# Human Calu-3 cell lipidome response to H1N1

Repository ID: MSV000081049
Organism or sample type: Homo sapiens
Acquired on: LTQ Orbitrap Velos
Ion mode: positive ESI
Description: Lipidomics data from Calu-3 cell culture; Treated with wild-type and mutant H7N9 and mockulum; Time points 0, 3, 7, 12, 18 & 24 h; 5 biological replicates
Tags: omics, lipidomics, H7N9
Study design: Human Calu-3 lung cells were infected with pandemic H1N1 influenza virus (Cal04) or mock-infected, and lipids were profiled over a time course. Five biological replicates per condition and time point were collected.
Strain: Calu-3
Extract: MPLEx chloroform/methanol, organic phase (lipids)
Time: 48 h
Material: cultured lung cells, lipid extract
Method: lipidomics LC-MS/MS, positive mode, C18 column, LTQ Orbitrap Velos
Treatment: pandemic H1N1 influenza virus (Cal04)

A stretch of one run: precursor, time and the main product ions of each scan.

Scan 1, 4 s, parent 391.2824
mz	I(rel)
113.0744	30.4
148.9602	82.1
166.9938	16.3
261.0411	27.3
279.1218	100.0

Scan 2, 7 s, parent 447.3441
mz	I(rel)
99.0756	9.8
141.0312	74.0
148.9712	6.0
287.8846	6.4
289.0769	100.0
307.1498	40.6
362.8416	4.7
386.7804	4.9
402.9966	4.2
428.9807	8.3
429.9708	15.1
431.1504	34.0

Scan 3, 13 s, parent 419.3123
mz	I(rel)
85.1146	11.2
127.0440	45.0
148.9948	7.5
273.9973	8.9
275.0864	100.0
293.2451	35.6
401.0631	13.4
401.9275	4.5

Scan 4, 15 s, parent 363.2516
mz	I(rel)
99.1024	22.0
148.9422	18.5
247.0468	100.0
265.1225	23.8
344.9141	19.2
346.0825	9.2

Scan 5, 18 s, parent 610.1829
mz	I(rel)
149.0446	9.4
221.0842	20.8
239.0948	10.4
281.0507	10.7
285.0094	12.7
299.0615	15.1
355.0696	100.0
400.9848	7.6
415.0362	9.6

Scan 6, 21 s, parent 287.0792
mz	I(rel)
177.0168	100.0
224.9865	4.9
269.0881	15.0
270.1563	5.9
287.0773	24.8

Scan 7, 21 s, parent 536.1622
mz	I(rel)
149.0446	44.9
167.0549	11.6
221.0844	12.3
223.0632	9.8
239.0959	4.6
281.0506	75.8
299.0611	100.0
341.0180	9.9
344.9759	15.2
359.0281	17.0
415.0359	60.1
503.1081	11.6

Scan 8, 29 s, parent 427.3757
mz	I(rel)
128.9678	12.4
269.0932	100.0
287.1524	29.1

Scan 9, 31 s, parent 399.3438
mz	I(rel)
128.9495	11.5
199.0405	10.1
255.0922	100.0
273.1363	22.0
299.0834	55.8
338.7536	5.5
381.1192	10.6

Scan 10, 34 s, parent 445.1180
mz	I(rel)
340.9399	5.7
384.8226	9.7
387.4424	4.5
400.8668	8.2
426.9751	23.9
428.0806	8.1
429.1440	100.0

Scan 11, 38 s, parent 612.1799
mz	I(rel)
149.0446	8.8
221.0845	22.1
222.0848	5.7
223.0814	10.5
239.0963	7.8
260.0034	4.0
281.0544	5.8
285.0106	7.7
287.0058	9.9
299.0598	12.3
301.0575	10.3
355.0696	66.6
356.0706	41.3
357.0676	100.0
402.9881	5.5
417.0343	15.1
491.0536	6.8
517.4305	4.0

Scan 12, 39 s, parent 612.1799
mz	I(rel)
280.9917	11.6
283.0584	7.3
354.9952	58.1
356.1029	47.4
357.0442	100.0
371.1559	4.5
373.1566	8.4
505.1386	5.9
526.8964	5.0
548.9331	6.2
551.9913	7.4
555.6379	4.4
567.8144	5.0
579.2101	6.8
581.1348	4.2
593.9377	8.8
594.9808	22.0

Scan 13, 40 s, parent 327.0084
mz	I(rel)
174.9489	12.9
250.9547	100.0
309.2071	10.0

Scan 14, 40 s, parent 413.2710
mz	I(rel)
101.0595	48.8
106.8810	9.7
111.0440	72.3
128.9531	22.2
129.0544	43.3
154.9321	10.4
171.0134	8.7
189.0152	22.8
252.9509	9.0
301.1416	63.2
311.0373	9.0
339.8256	9.4
346.2799	9.7
361.2917	10.8
394.2758	10.6
395.0655	25.3
413.2661	100.0

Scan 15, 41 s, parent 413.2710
mz	I(rel)
111.0376	7.2
128.9724	24.7
255.1949	69.4
269.1230	72.0
273.2668	48.6
281.1837	3.3
283.2048	3.3
301.2310	9.6
311.2427	4.6
328.8907	4.5
332.0749	5.1
349.9482	3.6
353.0399	8.4
368.9731	5.7
369.7792	3.3
378.1106	4.5
395.0750	26.5
396.1181	17.8
404.2428	3.7
413.2663	100.0

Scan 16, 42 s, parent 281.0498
mz	I(rel)
95.0858	3.7
106.9957	2.8
113.1110	2.6
128.9539	4.4
135.1171	2.9
139.1190	2.3
144.0288	3.0
150.1197	3.2
150.9921	2.3
154.9473	2.5
239.2372	3.0
263.1992	3.2
281.0506	100.0

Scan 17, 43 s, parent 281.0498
mz	I(rel)
167.1701	6.2
169.0459	4.9
193.1920	8.4
207.1415	8.6
211.1856	4.1
219.0457	4.6
221.1325	4.6
222.1766	4.4
222.9723	5.8
225.2392	4.5
235.2919	10.9
239.0643	6.1
239.9678	5.5
245.1692	18.4
262.1812	4.0
263.1903	100.0

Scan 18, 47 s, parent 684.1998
mz	I(rel)
149.0448	23.7
167.0545	4.6
221.0837	43.8
223.0605	7.1
225.0419	30.0
239.0948	19.0
263.7255	4.3
281.0520	12.4
285.0088	19.2
295.1041	7.5
299.0605	19.6
341.0173	48.0
355.0691	100.0
359.0278	92.3
400.9859	9.3
418.9957	7.0
429.0883	98.7
439.9676	4.4
475.0040	8.4
619.3776	4.2
669.5971	4.8

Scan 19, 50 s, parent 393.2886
mz	I(rel)
71.0118	8.7
113.1242	18.8
115.0643	10.1
148.9348	58.4
149.9502	56.4
150.9609	27.3
167.0245	8.0
261.1300	12.7
262.2670	13.4
263.2106	7.8
279.2384	8.2
280.1422	69.6
281.2126	100.0
307.8063	10.2
329.9741	8.9
333.0608	25.4
335.2090	8.1
336.9256	9.2
347.1536	7.6
356.9352	9.7
375.2384	70.4
376.3455	35.0

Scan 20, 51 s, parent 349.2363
mz	I(rel)
85.1214	15.0
148.9991	35.3
231.1389	4.4
233.1141	100.0
247.1369	75.2
251.1017	8.5
258.8817	5.3
263.9214	4.5
265.1219	10.5
287.1951	6.0
289.0407	7.2
291.1128	4.1
305.0394	9.6
306.1001	6.1
306.9317	5.4
331.2219	42.2
332.0701	12.3
349.2372	13.6

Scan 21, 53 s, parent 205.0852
mz	I(rel)
78.9993	8.6
116.1518	5.4
121.9296	33.2
126.9494	12.6
146.8377	15.8
149.0693	86.1
151.1574	6.2
159.0992	13.7
162.0526	4.5
163.2017	9.2
163.9907	74.2
174.9655	7.4
187.1759	100.0
187.9227	35.3
203.0309	4.9

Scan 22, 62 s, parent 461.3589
mz	I(rel)
85.1212	15.6
155.0607	10.0
248.0812	11.8
266.1715	9.4
289.1498	36.9
303.1554	14.1
321.3162	37.3
340.9373	9.9
343.1916	23.8
376.9106	14.6
384.4015	9.2
385.1171	12.9
387.9442	11.1
400.9383	75.3
401.8727	29.9
402.8541	15.4
416.9577	56.4
417.9479	12.8
419.0803	14.8
442.9357	100.0
444.0365	58.8
445.3405	17.4

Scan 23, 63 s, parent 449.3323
mz	I(rel)
109.0381	16.6
142.1049	21.1
224.8205	7.0
290.1790	41.1
296.9743	6.8
318.8515	8.3
323.0701	5.8
334.1782	6.3
356.7772	6.6
363.9068	12.4
368.9986	5.7
389.0245	24.2
391.2438	7.5
393.1234	11.5
395.1953	13.2
404.8082	23.4
405.7337	7.7
412.2656	13.6
413.0416	10.8
430.9681	100.0
432.0509	96.4
433.3199	13.8

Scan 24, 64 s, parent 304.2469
mz	I(rel)
87.0903	11.0
100.0980	13.1
129.9821	6.1
144.1722	5.2
157.0995	4.8
164.9519	19.0
184.1674	12.1
205.9233	7.3
216.8967	15.9
221.8473	5.0
229.0562	10.6
239.9383	13.2
240.9778	4.5
243.1345	7.5
243.9002	33.9
245.0800	17.4
254.0254	5.2
259.9539	28.2
262.9885	25.4
274.0068	5.6
286.2333	47.5
287.2377	100.0

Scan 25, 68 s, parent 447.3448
mz	I(rel)
85.0939	12.5
141.1594	68.4
148.9825	5.3
289.0563	100.0
307.1174	34.7
386.9727	7.1
402.9105	5.5
429.0292	8.6
429.9605	5.1
431.1159	19.2

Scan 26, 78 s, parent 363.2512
mz	I(rel)
99.0747	30.2
148.9329	25.5
247.1233	100.0
265.1221	20.1
344.9427	20.7
345.9608	10.7

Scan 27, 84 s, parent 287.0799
mz	I(rel)
177.0274	100.0
269.0554	14.7

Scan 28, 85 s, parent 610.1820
mz	I(rel)
149.0446	13.0
221.0839	25.5
239.0949	10.2
281.0507	13.7
285.0088	28.2
299.0613	17.9
344.9757	4.2
355.0695	100.0
400.9833	10.6
415.0366	9.6
418.9940	6.8

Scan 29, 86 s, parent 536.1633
mz	I(rel)
149.0447	60.0
167.0553	12.2
221.0844	9.7
223.0629	9.5
239.0956	4.7
281.0505	71.3
299.0612	100.0
326.9641	4.7
341.0162	8.2
344.9762	20.4
359.0276	14.7
415.0359	50.9

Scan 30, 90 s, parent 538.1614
mz	I(rel)
281.0112	6.4
283.0849	10.6
505.1170	37.4
520.0370	10.3
521.1226	100.0

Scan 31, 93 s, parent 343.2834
mz	I(rel)
101.0456	11.7
113.1185	4.2
119.0564	30.6
229.1588	5.7
231.0546	100.0
240.2852	26.2
243.1331	26.8
257.8935	7.2
280.0396	5.6
282.9348	18.7
284.1706	11.9
299.0555	8.6
305.3027	4.3
312.8689	7.3
325.1515	28.5
326.0749	11.7

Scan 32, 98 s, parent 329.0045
mz	I(rel)
175.0252	8.3
176.9754	7.9
209.1585	9.1
250.9642	44.6
252.9628	100.0
311.1843	10.7

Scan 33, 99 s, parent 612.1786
mz	I(rel)
149.0446	24.6
165.1419	7.5
167.0558	8.2
172.0403	6.0
221.0837	30.9
223.0796	9.6
239.0948	21.6
281.0519	16.2
282.0490	7.0
285.0098	31.0
286.0099	8.0
286.7421	5.8
287.0068	21.0
299.0603	17.8
300.0549	6.3
301.0583	11.2
355.0692	59.7
356.0701	31.3
357.0677	100.0
402.9812	12.4
417.0377	11.2
544.5839	5.6

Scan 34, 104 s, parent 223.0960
mz	I(rel)
93.0700	36.1
106.0582	26.2
121.1013	40.8
139.0750	49.8
147.8831	30.6
163.1486	39.2
164.9295	36.5
164.9570	76.9
167.1062	36.7
168.1896	33.7
170.9250	100.0
177.1625	33.6
180.8108	35.7
182.9145	59.4
205.1235	40.8
205.1585	57.5
207.0306	37.7
209.0130	48.5

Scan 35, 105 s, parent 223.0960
mz	I(rel)
111.1429	4.9
123.0529	5.7
149.0980	10.5
163.0834	9.9
165.1183	8.1
167.0895	6.1
177.0569	100.0
179.1586	10.7
181.1050	4.6
181.9811	5.9
187.1446	16.6
191.0365	4.3
195.1323	16.3
205.1364	92.6
207.0411	24.7
214.1849	6.5

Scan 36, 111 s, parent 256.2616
mz	I(rel)
91.0855	5.0
128.0961	6.1
157.1333	6.9
173.1030	6.6
183.0639	6.1
192.0891	8.1
194.0973	4.4
196.0837	11.7
196.9583	24.0
200.2305	5.3
202.2461	7.9
210.0236	8.5
212.0239	6.3
212.9418	13.9
220.2031	16.7
221.2365	6.1
229.0266	9.5
238.0843	100.0
239.1423	71.2

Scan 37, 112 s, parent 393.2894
mz	I(rel)
114.1540	24.5
149.0388	78.3
150.0945	61.7
150.9493	53.0
168.1240	17.0
169.1435	20.0
263.1765	21.3
279.0932	28.4
280.1190	62.7
281.1759	100.0
282.9620	24.0
308.0042	16.7
308.9383	15.8
318.0388	13.2
333.0243	31.1
334.0846	21.3
335.0729	25.8
348.9687	27.3
365.0452	15.3
375.2380	61.7
376.0769	19.4
384.9021	16.8

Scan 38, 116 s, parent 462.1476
mz	I(rel)
123.1266	4.5
322.9641	6.1
378.1324	5.4
400.7578	5.9
402.9918	14.7
404.0341	5.1
418.9555	11.2
420.0655	6.4
427.0461	6.8
445.0510	32.9
446.1467	100.0
454.4241	4.7

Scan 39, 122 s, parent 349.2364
mz	I(rel)
136.0209	6.5
137.0986	5.0
149.0089	32.8
233.0973	100.0
242.2183	4.5
247.1450	71.5
251.1013	17.7
263.9772	6.2
265.2124	12.0
270.8233	4.2
286.0176	7.1
287.0352	5.1
300.9267	10.1
305.0983	5.1
306.1158	4.6
307.1519	4.8
307.9173	8.4
313.3548	5.7
321.0875	4.3
331.1917	65.1
332.1108	8.6

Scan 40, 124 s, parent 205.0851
mz	I(rel)
95.1188	17.3
109.0622	10.1
123.1595	41.3
131.1699	14.9
135.1573	11.2
136.9131	11.1
145.1588	17.9
146.9919	24.3
149.1289	76.3
152.1171	8.7
161.1582	12.1
164.0435	40.1
169.1903	10.2
187.0358	100.0
187.9951	16.7

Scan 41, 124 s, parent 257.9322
mz	I(rel)
160.9979	19.5
164.8739	21.7
257.9315	100.0

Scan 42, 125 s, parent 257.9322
mz	I(rel)
146.0946	5.2
163.1826	6.5
172.0306	5.1
183.1258	13.7
186.9551	7.7
198.2133	7.6
198.9540	9.3
210.1760	6.3
213.7933	4.4
216.1100	17.3
216.8657	25.3
221.2483	7.8
225.1003	5.5
225.9989	6.9
228.0833	13.3
230.1149	5.5
231.2152	8.6
239.2445	9.9
240.1703	52.6
241.2050	100.0
255.1035	4.6

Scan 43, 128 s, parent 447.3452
mz	I(rel)
85.0621	9.4
99.0955	8.3
141.0332	58.2
149.0648	5.4
289.0943	100.0
307.1275	31.7
362.8267	5.6
386.9518	5.1
402.9701	7.9
429.0688	10.2
431.0898	13.1

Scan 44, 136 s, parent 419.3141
mz	I(rel)
127.0842	46.1
148.9648	8.7
275.0970	100.0
293.2218	36.2
359.0012	4.4
359.9244	4.1
401.2546	13.3
402.1376	7.2

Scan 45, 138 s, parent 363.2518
mz	I(rel)
148.9609	21.3
247.0484	100.0
265.0415	21.1
303.1616	4.0
345.0269	21.9
346.1099	4.8

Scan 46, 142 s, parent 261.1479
mz	I(rel)
145.1256	11.6
149.0960	10.1
152.9874	6.6
172.0428	5.7
179.1826	5.4
184.1762	10.3
191.2374	15.4
198.9090	14.0
201.2329	10.2
202.1656	4.8
203.2273	5.5
203.9821	5.5
205.1652	11.5
210.0807	4.7
215.2105	10.9
216.9319	32.0
217.9913	5.5
221.0460	5.1
225.0716	5.2
233.9491	4.9
243.1648	100.0
244.0341	9.8

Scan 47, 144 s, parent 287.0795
mz	I(rel)
176.9758	100.0
224.9105	4.8
269.0276	10.7
270.1168	6.6

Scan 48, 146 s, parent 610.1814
mz	I(rel)
149.0445	15.9
221.0840	29.2
239.0942	10.9
281.0510	12.2
285.0089	27.4
299.0612	17.1
344.9760	5.1
355.0694	100.0
400.9841	10.5
415.0360	9.1
418.9947	6.9

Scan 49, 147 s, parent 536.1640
mz	I(rel)
149.0445	60.5
167.0549	13.0
221.0843	10.3
223.0631	8.3
239.0946	4.3
281.0505	74.2
299.0610	100.0
326.9651	4.5
341.0164	8.7
344.9756	22.7
359.0276	17.6
415.0356	48.4

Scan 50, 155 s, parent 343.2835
mz	I(rel)
213.2346	15.2
223.2605	9.8
225.1720	7.2
231.2052	11.0
240.2135	32.5
243.1576	15.8
244.1170	7.2
245.0767	8.2
263.0905	10.7
271.1819	9.9
282.3129	12.6
282.9196	7.6
285.1451	43.1
297.1758	19.6
299.2510	16.1
307.0491	24.4
311.1433	16.7
313.3463	8.6
315.3142	37.9
323.2639	11.5
325.1846	100.0
326.1893	9.0

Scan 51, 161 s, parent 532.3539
mz	I(rel)
319.1085	4.7
375.1715	100.0
431.2339	82.5
487.2961	32.1
532.3542	6.2

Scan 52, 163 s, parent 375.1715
mz	I(rel)
263.0463	45.1
319.1089	100.0
375.1714	56.3

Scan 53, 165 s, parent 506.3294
mz	I(rel)
145.8839	5.1
156.9650	4.5
199.9966	4.6
244.1767	4.2
261.0179	4.1
313.8807	4.5
361.1564	4.6
375.1722	10.0
376.1748	72.8
377.1777	100.0
431.2311	11.2
432.2374	20.8
433.2410	99.4
489.3031	33.8

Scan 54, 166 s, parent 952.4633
mz	I(rel)
274.1664	5.4
279.1430	7.1
375.1263	13.8
385.1730	7.3
450.2431	7.4
470.7346	6.5
471.4037	5.5
487.4773	41.2
582.7008	14.4
591.5042	23.7
648.1656	9.4
653.7023	6.8
691.8174	16.6
763.8192	5.8
846.7836	8.5
873.0323	5.4
897.3098	12.0
914.1195	29.6
917.4507	31.6
924.8176	16.1
930.4009	7.8
935.4952	100.0

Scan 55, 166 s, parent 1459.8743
mz	I(rel)
312.9976	19.8
493.7784	67.9
499.6678	31.7
767.7936	20.9
772.7803	24.6
906.2896	19.0
915.7854	33.8
943.6705	26.2
1005.8740	31.1
1012.9576	27.3
1032.1814	41.2
1080.4059	27.6
1102.1082	20.7
1239.4081	91.9
1273.3669	33.7
1301.7256	42.4
1309.8762	38.3
1313.7463	20.9
1402.8007	22.9
1428.4525	27.6
1451.0925	37.4
1457.8210	100.0

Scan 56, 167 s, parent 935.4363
mz	I(rel)
375.1711	35.9
431.2426	34.6
487.2871	100.0

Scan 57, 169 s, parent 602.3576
mz	I(rel)
303.2249	14.3
319.2554	25.3
359.4359	22.9
362.1490	13.4
364.1726	8.3
376.1672	11.5
414.6900	17.2
431.3223	8.1
440.3435	10.5
445.9618	22.1
457.1685	9.2
487.3646	69.4
488.2573	23.5
503.0595	17.8
520.8115	24.9
546.0999	9.9
552.7686	40.8
561.4440	7.8
567.4048	8.4
584.5436	100.0
585.4044	91.0
593.7935	42.8

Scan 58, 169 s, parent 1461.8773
mz	I(rel)
589.5986	17.7
606.9036	16.0
659.2365	18.0
702.5599	21.4
817.6223	32.6
941.6643	23.5
968.3768	46.4
975.4558	32.1
1104.2062	20.1
1137.6504	61.4
1167.9008	22.4
1213.7501	100.0
1214.6812	16.2
1273.8392	51.6
1307.7621	16.8
1315.6487	26.0
1344.3228	16.0
1386.5129	20.3
1389.9147	32.4
1436.2622	40.0
1441.9076	87.8
1451.8287	27.4

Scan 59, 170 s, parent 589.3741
mz	I(rel)
233.1736	17.9
400.3518	25.8
449.2063	43.9
460.2101	17.4
467.3866	19.0
487.4148	21.0
488.4025	16.3
507.3275	21.1
516.8939	28.0
538.4850	18.0
544.4301	31.0
545.4593	19.4
548.1548	80.7
549.2653	31.0
552.4127	22.8
554.4382	26.6
570.3127	17.1
571.4540	100.0
572.4005	66.8
573.7643	17.9
579.5731	18.1
580.5098	16.6

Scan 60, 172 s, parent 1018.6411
mz	I(rel)
310.0147	21.3
429.1568	21.1
485.3049	21.5
509.3407	26.9
516.4727	22.6
518.3241	26.0
533.1472	29.6
571.1957	39.7
573.5552	25.1
632.3474	26.2
669.6067	22.2
717.6035	32.4
783.1658	23.7
841.1360	30.4
889.9928	51.4
945.6128	28.6
956.5679	21.1
969.6327	47.6
974.6066	70.4
998.3002	30.5
1000.3607	100.0
1001.6606	37.7
